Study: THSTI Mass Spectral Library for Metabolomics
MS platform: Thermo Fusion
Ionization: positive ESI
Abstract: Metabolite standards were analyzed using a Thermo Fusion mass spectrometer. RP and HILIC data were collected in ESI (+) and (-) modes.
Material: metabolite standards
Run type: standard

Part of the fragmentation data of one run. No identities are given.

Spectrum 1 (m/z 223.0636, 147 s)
Mz 209.0132 Int 999
Mz 209.0023 Int 207
Mz 155.9752 Int 205
Mz 189.2127 Int 177

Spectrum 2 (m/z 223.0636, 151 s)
Mz 209.0127 Int 999
Mz 121.1103 Int 629
Mz 140.8183 Int 596
Mz 169.9336 Int 586

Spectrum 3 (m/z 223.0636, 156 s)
Mz 173.5265 Int 999
Mz 173.5172 Int 789
Mz 209.0124 Int 436
Mz 80.4766 Int 218
Mz 98.5548 Int 208
Mz 70.8500 Int 207
Mz 56.5167 Int 202
Mz 145.9863 Int 199
Mz 63.3073 Int 192
Mz 217.3547 Int 190

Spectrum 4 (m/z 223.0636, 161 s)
Mz 209.0121 Int 999
Mz 102.1236 Int 720
Mz 95.9238 Int 655
Mz 92.1201 Int 640
Mz 118.9070 Int 629
Mz 102.0536 Int 626
Mz 93.9253 Int 615

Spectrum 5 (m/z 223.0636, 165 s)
Mz 173.5237 Int 999
Mz 209.0132 Int 784
Mz 51.5215 Int 232
Mz 66.3767 Int 216
Mz 185.7776 Int 215
Mz 121.2118 Int 209
Mz 79.5743 Int 206
Mz 50.3484 Int 203
Mz 92.6628 Int 203
Mz 176.4285 Int 201

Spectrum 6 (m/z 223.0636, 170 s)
Mz 209.0135 Int 999
Mz 192.9651 Int 285
Mz 93.1017 Int 218
Mz 105.9325 Int 208

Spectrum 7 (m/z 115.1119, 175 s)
Mz 91.0575 Int 999
Mz 90.9484 Int 290
Mz 96.9957 Int 204
Mz 95.0164 Int 88
Mz 81.0010 Int 76
Mz 92.0579 Int 68
Mz 54.9252 Int 59
Mz 110.9173 Int 55

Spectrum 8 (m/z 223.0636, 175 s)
Mz 209.0132 Int 999
Mz 98.9350 Int 300
Mz 149.0242 Int 278
Mz 72.0872 Int 246
Mz 210.2443 Int 242
Mz 182.9522 Int 232
Mz 121.9769 Int 214

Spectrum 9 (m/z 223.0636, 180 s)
Mz 209.0125 Int 999
Mz 95.0381 Int 796
Mz 121.9468 Int 664
Mz 132.1163 Int 663

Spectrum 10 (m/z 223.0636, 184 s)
Mz 209.0133 Int 999
Mz 209.0028 Int 199
Mz 91.0579 Int 196
Mz 159.9221 Int 184
Mz 120.9287 Int 170
Mz 179.0615 Int 167

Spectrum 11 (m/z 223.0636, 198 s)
Mz 209.0134 Int 999
Mz 219.9427 Int 219
Mz 76.0784 Int 209
Mz 206.0748 Int 204
Mz 122.0568 Int 201
Mz 135.0465 Int 198
Mz 104.9245 Int 190

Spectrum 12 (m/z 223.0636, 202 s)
Mz 209.0126 Int 999
Mz 107.8646 Int 290
Mz 55.0050 Int 255
Mz 67.9522 Int 240

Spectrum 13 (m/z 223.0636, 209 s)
Mz 209.0134 Int 999
Mz 112.1383 Int 282
Mz 195.0531 Int 260
Mz 111.0069 Int 255

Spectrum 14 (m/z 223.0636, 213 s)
Mz 209.0131 Int 999
Mz 91.0579 Int 279
Mz 103.8715 Int 254
Mz 80.9644 Int 228
Mz 68.9028 Int 226
Mz 136.0058 Int 213
Mz 50.9607 Int 209

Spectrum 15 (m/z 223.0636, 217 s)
Mz 209.0129 Int 999
Mz 137.1487 Int 308
Mz 162.1455 Int 294
Mz 162.9597 Int 290
Mz 190.0662 Int 283
Mz 121.8635 Int 273
Mz 154.8161 Int 269

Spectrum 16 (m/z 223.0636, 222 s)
Mz 209.0127 Int 999
Mz 214.0722 Int 484
Mz 219.8910 Int 444
Mz 82.0154 Int 407

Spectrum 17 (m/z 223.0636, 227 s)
Mz 209.0131 Int 999
Mz 173.5260 Int 393
Mz 173.5189 Int 259
Mz 169.4591 Int 209
Mz 51.2339 Int 199
Mz 118.7190 Int 191
Mz 126.1830 Int 187
Mz 193.3084 Int 183
Mz 94.4474 Int 182
Mz 58.6057 Int 180

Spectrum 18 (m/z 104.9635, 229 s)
Mz 91.0576 Int 999
Mz 95.0497 Int 185
Mz 86.9933 Int 75
Mz 90.9484 Int 62
Mz 59.9415 Int 38

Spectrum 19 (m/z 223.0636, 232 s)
Mz 209.0125 Int 999
Mz 131.9876 Int 929
Mz 100.1033 Int 546
Mz 101.1161 Int 545

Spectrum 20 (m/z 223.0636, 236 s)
Mz 209.0125 Int 999
Mz 159.1781 Int 571
Mz 154.0383 Int 533
Mz 85.9965 Int 522
Mz 50.0059 Int 519
Mz 97.9907 Int 486

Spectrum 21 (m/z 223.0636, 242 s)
Mz 131.9875 Int 999
Mz 209.0129 Int 719
Mz 90.0682 Int 632
Mz 131.0429 Int 582

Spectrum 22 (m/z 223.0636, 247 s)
Mz 219.2563 Int 999
Mz 91.9121 Int 877
Mz 153.0183 Int 842
Mz 215.8538 Int 707

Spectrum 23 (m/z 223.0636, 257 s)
Mz 209.0130 Int 999
Mz 91.9562 Int 738
Mz 131.9875 Int 645
Mz 119.9514 Int 567

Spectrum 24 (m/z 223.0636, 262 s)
Mz 173.5240 Int 999
Mz 209.0133 Int 216
Mz 77.1800 Int 157
Mz 131.9873 Int 155
Mz 103.4386 Int 154
Mz 145.8878 Int 141
Mz 116.4876 Int 130
Mz 66.1443 Int 130
Mz 69.6673 Int 127
Mz 59.5100 Int 125

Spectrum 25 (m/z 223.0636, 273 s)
Mz 209.0133 Int 999
Mz 215.2295 Int 830
Mz 131.9875 Int 816
Mz 174.7936 Int 673
Mz 53.9774 Int 672

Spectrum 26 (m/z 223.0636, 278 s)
Mz 209.0130 Int 999
Mz 131.9876 Int 509
Mz 110.0001 Int 503
Mz 84.9881 Int 464

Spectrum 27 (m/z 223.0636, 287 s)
Mz 131.9872 Int 999
Mz 187.7792 Int 650
Mz 115.1484 Int 623
Mz 68.0660 Int 598
Mz 153.1089 Int 593
Mz 53.0119 Int 580

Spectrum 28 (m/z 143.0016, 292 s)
Mz 84.9604 Int 999
Mz 86.9931 Int 184
Mz 105.0038 Int 106
Mz 113.9644 Int 91
Mz 90.9483 Int 87
Mz 75.0513 Int 65
Mz 79.9847 Int 64
Mz 71.0792 Int 63
Mz 81.8975 Int 63
Mz 139.1436 Int 61

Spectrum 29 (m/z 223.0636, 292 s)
Mz 209.0130 Int 999
Mz 91.9560 Int 708
Mz 131.9875 Int 691
Mz 77.9241 Int 605
Mz 189.8799 Int 581
Mz 167.2071 Int 535
Mz 51.9078 Int 517
Mz 82.0955 Int 511
Mz 100.8960 Int 505

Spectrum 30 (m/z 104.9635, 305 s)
Mz 91.0576 Int 999
Mz 95.0167 Int 258
Mz 96.9960 Int 178
Mz 81.0007 Int 114
Mz 90.9480 Int 107
Mz 93.0371 Int 72
Mz 95.0499 Int 58
Mz 52.9135 Int 37
Mz 100.9468 Int 34
Mz 75.9726 Int 33

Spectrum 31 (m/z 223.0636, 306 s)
Mz 131.9878 Int 999
Mz 209.0131 Int 910
Mz 166.0058 Int 904
Mz 193.1453 Int 814
Mz 165.0821 Int 813
Mz 207.1101 Int 789

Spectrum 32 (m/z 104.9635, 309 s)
Mz 91.0576 Int 999
Mz 95.0166 Int 226
Mz 96.9960 Int 211
Mz 81.0008 Int 144
Mz 95.0496 Int 93
Mz 90.9482 Int 63
Mz 93.0372 Int 44
Mz 76.0065 Int 31

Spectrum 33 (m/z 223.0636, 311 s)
Mz 131.9877 Int 999
Mz 209.0123 Int 657
Mz 156.8645 Int 531
Mz 199.9960 Int 515

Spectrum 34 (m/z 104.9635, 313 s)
Mz 91.0575 Int 999
Mz 95.0163 Int 262
Mz 96.9960 Int 163
Mz 81.0009 Int 154
Mz 93.0372 Int 74
Mz 95.0497 Int 64
Mz 61.0678 Int 37
Mz 95.9975 Int 37
Mz 79.0550 Int 31

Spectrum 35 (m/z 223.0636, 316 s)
Mz 209.0134 Int 999
Mz 91.9561 Int 886
Mz 96.9278 Int 763
Mz 170.7916 Int 721
Mz 149.0242 Int 708
Mz 51.9472 Int 707
Mz 80.8862 Int 658
Mz 134.1487 Int 649

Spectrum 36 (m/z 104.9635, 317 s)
Mz 91.0575 Int 999
Mz 96.9960 Int 242
Mz 93.0374 Int 170
Mz 81.0009 Int 152
Mz 95.0167 Int 145
Mz 95.0498 Int 138
Mz 90.9482 Int 80
Mz 74.0583 Int 45
Mz 103.0550 Int 43
Mz 79.0215 Int 41

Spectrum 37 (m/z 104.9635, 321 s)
Mz 91.0576 Int 999
Mz 95.0167 Int 206
Mz 81.0009 Int 188
Mz 96.9960 Int 167
Mz 95.0496 Int 87
Mz 90.9482 Int 63
Mz 93.0371 Int 37
Mz 101.8687 Int 31

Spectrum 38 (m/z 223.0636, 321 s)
Mz 209.0128 Int 999
Mz 148.8378 Int 603
Mz 98.0852 Int 578
Mz 77.9652 Int 547
Mz 96.9009 Int 535
Mz 172.1934 Int 531
Mz 54.9609 Int 520
Mz 84.9440 Int 514

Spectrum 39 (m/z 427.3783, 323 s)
Mz 387.0602 Int 999
Mz 387.0324 Int 919
Mz 387.0020 Int 682
Mz 110.0501 Int 660
Mz 190.7843 Int 608
Mz 140.0237 Int 599
Mz 272.7818 Int 597
Mz 210.2441 Int 592
Mz 265.1709 Int 566
Mz 62.9477 Int 551

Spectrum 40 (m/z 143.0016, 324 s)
Mz 84.9599 Int 999
Mz 105.0039 Int 133
Mz 86.9933 Int 113
Mz 102.9708 Int 104
Mz 74.9394 Int 55

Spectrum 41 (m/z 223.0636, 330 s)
Mz 173.5238 Int 999
Mz 131.9878 Int 95
Mz 211.3346 Int 72
Mz 53.4717 Int 69
Mz 179.4668 Int 67
Mz 105.4817 Int 65
Mz 74.5651 Int 65
Mz 109.5625 Int 65
Mz 168.7871 Int 64
Mz 176.3582 Int 62

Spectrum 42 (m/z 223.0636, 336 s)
Mz 162.8159 Int 999
Mz 80.1063 Int 980
Mz 69.0572 Int 979
Mz 82.0692 Int 967
Mz 81.8943 Int 960
Mz 62.9580 Int 952

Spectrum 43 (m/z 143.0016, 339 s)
Mz 84.9599 Int 999
Mz 105.0039 Int 137
Mz 100.0251 Int 116
Mz 86.9933 Int 96
Mz 82.0144 Int 85
Mz 100.0401 Int 67

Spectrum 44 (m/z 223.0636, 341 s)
Mz 154.2003 Int 999
Mz 209.7969 Int 979
Mz 99.9110 Int 947
Mz 101.1132 Int 825
Mz 190.1487 Int 816
Mz 210.9895 Int 808
Mz 196.7766 Int 799

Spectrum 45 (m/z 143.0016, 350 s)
Mz 84.9599 Int 999
Mz 86.9934 Int 247
Mz 105.0039 Int 122
Mz 100.0248 Int 76
Mz 100.1246 Int 65
Mz 117.9597 Int 60
Mz 96.0456 Int 57
Mz 83.9729 Int 51

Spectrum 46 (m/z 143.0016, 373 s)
Mz 84.9599 Int 999
Mz 86.9932 Int 168
Mz 105.0040 Int 123
Mz 102.9709 Int 75
Mz 116.0481 Int 57

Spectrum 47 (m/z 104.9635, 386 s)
Mz 91.0576 Int 999
Mz 96.9960 Int 273
Mz 95.0167 Int 219
Mz 81.0007 Int 122
Mz 95.0496 Int 60
Mz 93.0372 Int 59

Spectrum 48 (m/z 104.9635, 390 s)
Mz 91.0576 Int 999
Mz 96.9959 Int 248
Mz 95.0166 Int 217
Mz 95.0496 Int 108
Mz 81.0008 Int 92
Mz 90.9484 Int 80
Mz 93.0374 Int 71
Mz 75.0608 Int 41

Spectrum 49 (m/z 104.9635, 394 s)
Mz 91.0576 Int 999
Mz 95.0167 Int 253
Mz 96.9960 Int 180
Mz 93.0372 Int 163
Mz 95.0496 Int 114
Mz 81.0008 Int 72
Mz 90.9483 Int 53
Mz 79.0216 Int 51
Mz 103.0546 Int 48

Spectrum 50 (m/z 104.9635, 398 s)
Mz 91.0576 Int 999
Mz 95.0162 Int 283
Mz 96.9957 Int 136
Mz 81.0008 Int 95
Mz 95.0500 Int 68
Mz 93.0373 Int 56
Mz 103.0550 Int 44
Mz 63.9006 Int 39

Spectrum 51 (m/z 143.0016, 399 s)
Mz 84.9599 Int 999
Mz 105.0040 Int 233
Mz 102.9709 Int 117
Mz 86.9933 Int 67
Mz 100.0247 Int 60

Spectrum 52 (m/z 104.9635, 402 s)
Mz 91.0581 Int 999
Mz 95.0167 Int 241
Mz 96.9960 Int 201
Mz 95.0499 Int 182
Mz 81.0009 Int 176
Mz 93.0372 Int 83
Mz 79.0216 Int 61
Mz 95.0136 Int 43
Mz 57.0027 Int 38

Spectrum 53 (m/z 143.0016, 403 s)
Mz 84.9604 Int 999
Mz 105.0039 Int 130
Mz 84.9574 Int 128
Mz 86.9932 Int 103
Mz 100.0249 Int 74
Mz 83.9275 Int 58
Mz 81.9071 Int 53
Mz 54.9202 Int 51

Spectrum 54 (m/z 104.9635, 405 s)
Mz 91.0576 Int 999
Mz 96.9960 Int 217
Mz 95.0167 Int 192
Mz 81.0009 Int 156
Mz 93.0373 Int 70
Mz 95.0498 Int 60
Mz 90.9484 Int 58
Mz 71.0387 Int 42

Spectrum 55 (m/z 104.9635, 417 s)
Mz 91.0575 Int 999
Mz 96.9960 Int 202
Mz 95.0496 Int 103
Mz 95.0165 Int 89
Mz 81.0007 Int 63
Mz 93.0372 Int 44
Mz 67.0498 Int 41
Mz 56.9167 Int 37

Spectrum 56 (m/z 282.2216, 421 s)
Mz 282.2213 Int 999
Mz 134.0965 Int 588
Mz 95.0519 Int 66
Mz 274.8196 Int 65
Mz 136.1268 Int 57

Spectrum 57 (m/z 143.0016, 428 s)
Mz 84.9604 Int 999
Mz 105.0040 Int 126
Mz 100.0253 Int 107
Mz 86.9932 Int 91
Mz 102.9710 Int 80
Mz 89.8822 Int 61
Mz 133.9230 Int 57

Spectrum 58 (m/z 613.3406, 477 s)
Mz 613.3409 Int 999
Mz 387.4068 Int 36
Mz 387.3444 Int 31
Mz 60.0845 Int 28
Mz 243.1750 Int 27
Mz 287.9849 Int 26
Mz 369.2661 Int 25
Mz 212.9166 Int 25
Mz 51.0471 Int 24

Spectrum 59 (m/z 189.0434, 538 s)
Mz 84.9604 Int 999
Mz 102.9709 Int 100
Mz 132.8208 Int 57
Mz 92.9506 Int 56
Mz 182.0591 Int 52

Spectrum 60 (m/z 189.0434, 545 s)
Mz 84.9604 Int 999
Mz 173.5273 Int 283
Mz 173.5181 Int 187
Mz 171.6027 Int 56
Mz 63.5560 Int 55
Mz 132.9597 Int 54
Mz 184.5112 Int 54
Mz 186.0732 Int 54
Mz 153.4417 Int 53
Mz 62.6502 Int 52

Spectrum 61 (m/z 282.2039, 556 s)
Mz 250.1778 Int 999
Mz 134.0965 Int 200
Mz 251.1824 Int 56
Mz 211.1372 Int 33

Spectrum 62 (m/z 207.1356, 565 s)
Mz 84.9604 Int 999
Mz 102.9710 Int 65
Mz 132.9595 Int 47
Mz 117.9806 Int 43
Mz 116.9728 Int 41
Mz 177.8887 Int 33

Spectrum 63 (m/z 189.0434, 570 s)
Mz 84.9604 Int 999
Mz 173.5189 Int 294
Mz 173.5280 Int 143
Mz 84.7683 Int 67
Mz 102.9707 Int 66
Mz 70.5554 Int 57
Mz 162.4928 Int 57
Mz 169.5143 Int 56
Mz 128.9597 Int 56
Mz 73.8664 Int 55

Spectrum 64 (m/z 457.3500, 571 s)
Mz 457.3496 Int 999
Mz 387.3018 Int 59
Mz 190.8457 Int 45
Mz 64.9574 Int 43

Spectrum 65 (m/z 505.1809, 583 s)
Mz 437.1936 Int 999
Mz 438.1967 Int 110

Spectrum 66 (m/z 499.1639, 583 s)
Mz 143.0016 Int 999
Mz 185.0120 Int 617
Mz 90.9769 Int 453
Mz 98.9761 Int 450
Mz 158.9642 Int 427
Mz 277.0745 Int 425
Mz 161.0135 Int 381
Mz 259.0638 Int 341
Mz 124.9920 Int 332
Mz 251.0592 Int 307

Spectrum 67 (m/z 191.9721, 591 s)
Mz 130.9800 Int 999
Mz 90.9482 Int 322
Mz 114.9847 Int 251
Mz 132.9596 Int 233
Mz 84.9603 Int 228
Mz 117.0401 Int 210
Mz 105.0039 Int 201
Mz 132.9955 Int 192
Mz 148.9900 Int 188
Mz 96.9384 Int 168

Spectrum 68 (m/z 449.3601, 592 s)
Mz 449.3600 Int 999
Mz 90.9773 Int 234
Mz 309.2053 Int 169
Mz 78.0967 Int 138
Mz 386.2222 Int 138
Mz 178.1454 Int 129
Mz 65.9418 Int 128
Mz 76.9969 Int 127
Mz 274.1093 Int 126
Mz 135.0497 Int 123

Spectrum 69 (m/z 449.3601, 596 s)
Mz 449.3613 Int 999
Mz 309.2061 Int 563
Mz 90.9772 Int 299
Mz 385.9835 Int 151
Mz 295.1744 Int 151
Mz 203.7666 Int 146
Mz 425.1161 Int 144
Mz 60.8928 Int 125
Mz 101.0337 Int 122
Mz 74.9492 Int 118

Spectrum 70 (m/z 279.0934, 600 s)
Mz 149.0234 Int 999
Mz 219.0570 Int 926
Mz 279.0931 Int 583
Mz 201.0465 Int 277
Mz 158.9277 Int 255
Mz 84.9604 Int 220
Mz 176.9396 Int 150
Mz 80.9485 Int 138
Mz 186.9236 Int 71
Mz 204.9343 Int 67

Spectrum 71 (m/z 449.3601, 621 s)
Mz 449.3594 Int 999
Mz 309.2065 Int 292
Mz 90.9773 Int 105
Mz 275.7767 Int 61
Mz 301.7207 Int 59
Mz 319.8744 Int 58
Mz 147.8972 Int 58
Mz 126.0961 Int 57
Mz 309.8269 Int 48

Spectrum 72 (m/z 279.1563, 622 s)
Mz 149.0233 Int 999
Mz 219.0568 Int 484
Mz 84.9604 Int 228
Mz 158.9278 Int 175
Mz 201.0464 Int 133
Mz 204.9346 Int 112
Mz 176.9397 Int 91
Mz 80.9485 Int 79
Mz 186.9240 Int 79
Mz 150.0274 Int 30

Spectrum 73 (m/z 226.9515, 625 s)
Mz 90.9774 Int 999
Mz 147.0571 Int 36
Mz 70.0805 Int 31

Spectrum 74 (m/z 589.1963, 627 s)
Mz 589.1960 Int 999
Mz 90.9771 Int 107
Mz 220.9354 Int 81
Mz 179.9349 Int 51
Mz 199.8760 Int 49
Mz 121.1398 Int 49
Mz 58.9353 Int 48
Mz 54.9521 Int 45
Mz 234.0124 Int 44

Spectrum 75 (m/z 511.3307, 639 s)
Mz 203.0227 Int 999
Mz 343.1793 Int 852
Mz 221.0334 Int 350
Mz 185.0122 Int 327
Mz 325.1690 Int 221
Mz 90.9767 Int 86
Mz 217.0385 Int 86
Mz 361.1903 Int 72
Mz 344.1828 Int 63
Mz 357.1948 Int 51

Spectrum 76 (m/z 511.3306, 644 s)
Mz 203.0227 Int 999
Mz 343.1792 Int 846
Mz 185.0122 Int 307
Mz 221.0333 Int 263
Mz 325.1687 Int 249
Mz 361.1900 Int 106
Mz 344.1836 Int 60
Mz 217.0387 Int 59
Mz 357.1951 Int 57
Mz 90.9769 Int 45

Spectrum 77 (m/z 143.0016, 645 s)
Mz 84.9599 Int 999
Mz 105.0041 Int 253
Mz 86.9935 Int 228
Mz 100.0251 Int 215
Mz 113.9646 Int 212
Mz 102.9710 Int 56

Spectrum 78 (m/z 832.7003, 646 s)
Mz 360.3238 Int 999
Mz 406.3296 Int 573
Mz 288.9223 Int 276
Mz 220.9361 Int 77
Mz 361.3299 Int 75
Mz 449.3638 Int 62
Mz 407.3352 Int 33

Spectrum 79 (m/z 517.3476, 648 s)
Mz 449.3604 Int 999
Mz 90.9774 Int 169
Mz 309.2052 Int 77
Mz 450.3674 Int 59
Mz 57.9510 Int 36
Mz 449.3064 Int 35
Mz 459.7438 Int 35
Mz 293.8224 Int 34
Mz 325.3318 Int 34
Mz 81.9126 Int 34

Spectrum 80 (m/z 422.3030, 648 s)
Mz 394.2994 Int 999
Mz 376.2912 Int 547
Mz 90.9773 Int 378
Mz 387.2681 Int 102
Mz 163.9865 Int 90
Mz 321.9132 Int 88
Mz 118.8893 Int 88
Mz 222.1790 Int 87
Mz 350.8471 Int 87
Mz 378.0112 Int 83

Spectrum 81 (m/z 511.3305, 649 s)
Mz 203.0228 Int 999
Mz 343.1791 Int 819
Mz 185.0123 Int 362
Mz 221.0332 Int 270
Mz 325.1686 Int 257
Mz 361.1898 Int 86
Mz 344.1827 Int 74
Mz 217.0383 Int 67
Mz 357.1950 Int 65
Mz 90.9769 Int 61

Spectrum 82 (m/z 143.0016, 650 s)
Mz 84.9604 Int 999
Mz 105.0036 Int 366
Mz 86.9933 Int 228
Mz 100.0252 Int 204
Mz 113.9646 Int 76
Mz 116.9726 Int 74
Mz 130.1467 Int 51
Mz 124.0932 Int 47

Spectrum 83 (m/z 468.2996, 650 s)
Mz 394.2995 Int 999
Mz 376.2884 Int 520
Mz 422.2946 Int 192
Mz 395.3048 Int 74
Mz 408.3184 Int 41

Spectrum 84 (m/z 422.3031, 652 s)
Mz 394.2993 Int 999
Mz 376.2921 Int 536
Mz 90.9773 Int 149
Mz 280.7855 Int 112
Mz 322.1726 Int 96
Mz 188.0920 Int 95
Mz 248.1614 Int 92
Mz 395.3032 Int 92
Mz 66.9475 Int 87
Mz 273.0195 Int 85

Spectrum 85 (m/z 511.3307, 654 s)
Mz 203.0227 Int 999
Mz 343.1793 Int 851
Mz 185.0125 Int 378
Mz 221.0336 Int 276
Mz 325.1685 Int 244
Mz 90.9774 Int 122
Mz 220.9354 Int 64
Mz 344.1841 Int 39
Mz 357.1965 Int 36
Mz 217.0397 Int 35

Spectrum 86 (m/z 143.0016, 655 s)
Mz 84.9599 Int 999
Mz 105.0041 Int 246
Mz 86.9934 Int 228
Mz 100.0251 Int 183
Mz 113.9644 Int 71
Mz 116.9726 Int 60
Mz 138.9059 Int 46
Mz 118.9682 Int 46
Mz 97.0627 Int 45
Mz 82.9574 Int 41

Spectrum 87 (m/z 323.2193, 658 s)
Mz 218.9057 Int 999
Mz 309.1322 Int 609
Mz 241.3031 Int 586
Mz 74.0027 Int 563
Mz 209.9077 Int 563

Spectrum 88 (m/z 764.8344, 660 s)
Mz 288.9221 Int 999
Mz 220.9346 Int 442
Mz 90.9774 Int 231
Mz 226.9528 Int 50
Mz 158.9646 Int 47
Mz 218.1494 Int 39
Mz 585.6001 Int 38
Mz 247.3041 Int 37
Mz 170.9270 Int 37
Mz 58.0500 Int 36

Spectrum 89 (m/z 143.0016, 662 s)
Mz 84.9604 Int 999
Mz 105.0042 Int 241
Mz 86.9934 Int 214
Mz 100.0251 Int 195
Mz 102.9710 Int 63
Mz 113.9645 Int 62
Mz 90.9483 Int 53
Mz 105.0007 Int 50

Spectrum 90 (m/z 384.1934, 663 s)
Mz 217.0392 Int 999
Mz 121.1016 Int 854
Mz 199.0548 Int 754
Mz 185.8019 Int 741
Mz 322.3753 Int 740
Mz 283.1834 Int 738
Mz 109.1016 Int 713
Mz 97.1018 Int 691
Mz 335.1248 Int 689
Mz 123.0335 Int 674

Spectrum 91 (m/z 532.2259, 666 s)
Mz 358.3080 Int 999
Mz 360.3263 Int 252
Mz 359.3140 Int 67
Mz 90.9773 Int 63
Mz 95.0860 Int 59
Mz 376.3211 Int 55
Mz 253.2784 Int 51
Mz 123.1176 Int 49
Mz 121.1019 Int 48
Mz 156.0580 Int 47

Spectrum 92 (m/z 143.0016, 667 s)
Mz 84.9604 Int 999
Mz 105.0042 Int 401
Mz 86.9934 Int 249
Mz 100.0251 Int 169
Mz 102.9709 Int 82
Mz 113.9643 Int 72
Mz 90.9483 Int 61
Mz 112.8849 Int 51
Mz 64.0047 Int 48
Mz 103.9279 Int 47

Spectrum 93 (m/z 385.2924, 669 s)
Mz 385.2923 Int 999
Mz 217.0383 Int 767
Mz 235.0488 Int 189
Mz 199.0278 Int 176
Mz 185.0125 Int 126
Mz 231.0553 Int 36
Mz 203.0234 Int 35

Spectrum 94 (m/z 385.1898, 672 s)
Mz 217.0384 Int 999
Mz 235.0490 Int 315
Mz 199.0279 Int 217
Mz 185.0133 Int 151
Mz 231.0546 Int 46
Mz 203.0236 Int 40
Mz 156.9933 Int 36
Mz 343.1783 Int 34
Mz 63.0393 Int 32

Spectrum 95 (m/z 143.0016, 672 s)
Mz 84.9604 Int 999
Mz 100.0253 Int 231
Mz 86.9935 Int 229
Mz 105.0039 Int 203
Mz 116.9725 Int 69
Mz 102.9711 Int 68
Mz 113.9645 Int 57
Mz 123.0029 Int 53
Mz 82.0141 Int 51
Mz 106.0051 Int 48

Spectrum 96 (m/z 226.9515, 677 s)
Mz 90.9774 Int 999
Mz 173.5268 Int 206
Mz 173.5173 Int 110

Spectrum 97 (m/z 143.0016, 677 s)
Mz 84.9599 Int 999
Mz 105.0041 Int 277
Mz 86.9934 Int 273
Mz 100.0251 Int 184
Mz 82.0144 Int 69
Mz 87.9942 Int 46
Mz 116.9729 Int 44
Mz 52.0587 Int 41

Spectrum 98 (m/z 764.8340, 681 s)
Mz 288.9219 Int 999
Mz 220.9344 Int 299
Mz 90.9774 Int 165
Mz 158.9644 Int 90
Mz 531.0893 Int 36
Mz 387.4344 Int 34
Mz 115.1336 Int 34

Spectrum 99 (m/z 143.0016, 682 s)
Mz 84.9599 Int 999
Mz 86.9934 Int 256
Mz 105.0041 Int 234
Mz 100.0252 Int 82
Mz 82.0143 Int 78
Mz 113.9644 Int 67
Mz 66.9525 Int 48
Mz 102.9707 Int 48
Mz 119.9856 Int 43
Mz 79.0263 Int 38

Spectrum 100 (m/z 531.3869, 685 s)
Mz 531.3868 Int 999
Mz 59.0426 Int 37
Mz 256.2506 Int 6
Mz 130.0099 Int 6
Mz 491.8390 Int 5
Mz 142.1088 Int 5

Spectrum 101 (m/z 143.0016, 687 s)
Mz 84.9604 Int 999
Mz 86.9935 Int 236
Mz 105.0042 Int 216
Mz 100.0251 Int 82
Mz 102.9710 Int 76
Mz 113.9644 Int 72
Mz 82.0144 Int 56
Mz 105.0004 Int 45
Mz 96.0783 Int 36

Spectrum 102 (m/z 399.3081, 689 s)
Mz 399.3083 Int 999
Mz 321.2096 Int 71
Mz 339.2218 Int 58
Mz 90.9774 Int 10
Mz 386.9331 Int 10
Mz 112.9208 Int 7
Mz 177.1935 Int 7
Mz 94.9118 Int 7
Mz 288.2113 Int 7
Mz 71.0345 Int 7

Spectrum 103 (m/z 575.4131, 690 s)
Mz 575.4135 Int 999
Mz 63.9345 Int 35
Mz 90.9773 Int 13
Mz 293.1447 Int 10
Mz 390.3331 Int 9
Mz 487.2061 Int 9
Mz 558.6744 Int 8
Mz 57.9674 Int 8
Mz 158.9658 Int 8
Mz 72.0547 Int 8

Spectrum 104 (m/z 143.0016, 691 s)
Mz 84.9604 Int 999
Mz 86.9935 Int 245
Mz 105.0041 Int 191
Mz 100.0250 Int 85
Mz 113.9644 Int 75
Mz 102.9711 Int 61
Mz 53.9646 Int 40

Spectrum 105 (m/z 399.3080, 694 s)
Mz 399.3081 Int 999
Mz 321.2106 Int 106
Mz 339.2229 Int 89
Mz 235.9825 Int 16
Mz 295.1982 Int 16
Mz 339.0368 Int 16
Mz 209.9702 Int 15
Mz 140.0769 Int 14
Mz 270.0579 Int 13

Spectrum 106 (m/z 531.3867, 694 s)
Mz 531.3871 Int 999
Mz 502.7127 Int 19
Mz 387.3305 Int 18
Mz 325.8633 Int 17
Mz 120.0459 Int 14
Mz 150.1091 Int 14

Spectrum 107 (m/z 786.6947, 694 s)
Mz 449.3597 Int 999
Mz 450.3647 Int 64
Mz 387.4164 Int 52
Mz 309.2039 Int 49
Mz 669.8367 Int 48
Mz 137.1175 Int 48
Mz 755.1331 Int 47
Mz 608.4493 Int 47
Mz 387.3335 Int 45
Mz 735.4545 Int 43

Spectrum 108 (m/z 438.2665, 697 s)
Mz 378.3219 Int 999
Mz 410.2714 Int 689
Mz 396.3320 Int 677
Mz 406.3200 Int 441
Mz 408.2587 Int 433
Mz 186.0224 Int 277
Mz 172.0067 Int 232
Mz 160.0063 Int 83
Mz 388.2311 Int 72
Mz 378.3916 Int 71

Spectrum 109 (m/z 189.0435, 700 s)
Mz 84.9604 Int 999
Mz 102.9710 Int 161
Mz 92.9504 Int 53
Mz 165.8120 Int 43

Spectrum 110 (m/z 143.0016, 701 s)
Mz 84.9599 Int 999
Mz 86.9933 Int 237
Mz 105.0042 Int 217
Mz 100.0250 Int 72
Mz 102.9708 Int 50
Mz 81.9672 Int 37

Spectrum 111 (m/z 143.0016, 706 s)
Mz 84.9604 Int 999
Mz 105.0042 Int 204
Mz 86.9934 Int 197
Mz 100.0249 Int 91
Mz 102.9710 Int 80
Mz 82.0143 Int 57
Mz 123.0148 Int 50
Mz 113.9644 Int 48
Mz 60.0734 Int 47
Mz 78.0872 Int 41

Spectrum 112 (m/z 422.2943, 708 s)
Mz 394.2994 Int 999
Mz 376.2884 Int 601
Mz 156.9554 Int 78
Mz 84.9602 Int 77
Mz 377.2941 Int 66
Mz 282.8002 Int 59
Mz 90.9773 Int 51
Mz 99.8566 Int 49
Mz 355.8496 Int 48
Mz 260.3089 Int 48

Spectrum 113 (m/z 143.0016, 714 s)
Mz 84.9604 Int 999
Mz 105.0040 Int 236
Mz 86.9933 Int 214
Mz 102.9709 Int 79
Mz 100.0250 Int 67
Mz 113.9644 Int 52
Mz 88.9500 Int 46
Mz 66.9049 Int 45
Mz 94.1271 Int 45

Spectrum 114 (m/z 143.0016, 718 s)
Mz 84.9599 Int 999
Mz 86.9935 Int 259
Mz 105.0040 Int 227
Mz 100.0250 Int 87
Mz 88.8738 Int 63
Mz 102.9712 Int 61
Mz 55.9707 Int 61
Mz 113.9648 Int 58
Mz 118.9680 Int 57
Mz 53.0237 Int 55

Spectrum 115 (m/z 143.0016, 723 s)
Mz 84.9604 Int 999
Mz 86.9934 Int 239
Mz 105.0037 Int 162
Mz 100.0249 Int 91
Mz 113.9643 Int 80
Mz 52.0369 Int 70
Mz 78.9164 Int 55
Mz 62.8877 Int 54

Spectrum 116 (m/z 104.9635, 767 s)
Mz 91.0575 Int 999
Mz 90.9485 Int 248
Mz 93.0374 Int 181
Mz 95.0166 Int 170
Mz 96.9958 Int 91
Mz 95.0498 Int 90
Mz 81.0008 Int 74
Mz 90.9455 Int 55
Mz 83.0837 Int 45
Mz 53.9783 Int 41

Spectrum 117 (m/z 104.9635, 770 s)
Mz 91.0576 Int 999
Mz 96.9958 Int 190
Mz 90.9484 Int 189
Mz 95.0165 Int 174
Mz 81.0007 Int 162
Mz 95.0498 Int 106
Mz 93.0372 Int 94
Mz 96.0851 Int 53

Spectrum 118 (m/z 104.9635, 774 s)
Mz 91.0575 Int 999
Mz 90.9483 Int 269
Mz 95.0166 Int 240
Mz 93.0372 Int 99
Mz 96.9958 Int 98
Mz 81.0006 Int 94
Mz 95.0498 Int 87
Mz 73.0851 Int 46
Mz 95.0136 Int 44
Mz 101.0370 Int 44
